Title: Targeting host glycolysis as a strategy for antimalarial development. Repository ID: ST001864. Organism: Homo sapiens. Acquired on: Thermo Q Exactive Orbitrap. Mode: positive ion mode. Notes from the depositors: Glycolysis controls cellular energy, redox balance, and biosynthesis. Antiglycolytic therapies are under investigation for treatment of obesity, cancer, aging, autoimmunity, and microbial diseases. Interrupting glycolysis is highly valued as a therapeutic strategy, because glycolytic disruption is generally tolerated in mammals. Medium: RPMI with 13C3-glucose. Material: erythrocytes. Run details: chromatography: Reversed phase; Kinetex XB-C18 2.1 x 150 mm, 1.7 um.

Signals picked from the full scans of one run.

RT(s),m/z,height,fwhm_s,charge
27,148.097,6.3e4,51,-
27,129.979,5.4e4,3,-
28,131.123,7.8e4,18,-
28,239.089,6.5e4,6,-
28,209.190,6.2e4,31,-
28,87.005,6.1e4,22,-
28,211.941,5.7e4,10,-
28,174.132,4.8e4,5,-
29,117.070,6.6e4,22,-
29,101.097,5.1e4,4,-
30,157.061,5.2e4,10,-
30,87.064,5.1e4,5,-
31,182.093,5.7e4,4,-
31,155.118,5.6e4,11,-
31,142.050,5.0e4,6,-
32,149.956,6.8e4,4,-
32,103.059,5.4e4,9,-
33,239.106,1.1e5,7,-
33,266.233,9.2e4,54,-
33,86.033,6.2e4,27,-
33,131.114,6.0e4,7,-
33,223.169,5.9e4,12,-
33,148.116,5.4e4,11,-
34,111.985,6.5e4,15,-
34,472.240,5.2e4,3,-
36,227.983,8.3e4,53,-
36,178.058,7.8e4,42,-
36,150.055,5.1e4,5,-
36,245.078,1.2e5,29,-
36,202.988,9.4e4,42,-
36,170.081,6.1e4,22,-
36,192.160,5.6e4,3,-
36,327.008,5.2e4,4,-
36,162.998,5.1e4,13,-
37,149.117,9.8e4,53,-
37,236.957,6.4e4,44,-
37,217.003,6.2e4,19,-
37,108.518,6.0e4,4,-
37,175.112,5.4e4,9,-
37,157.086,5.3e4,14,-
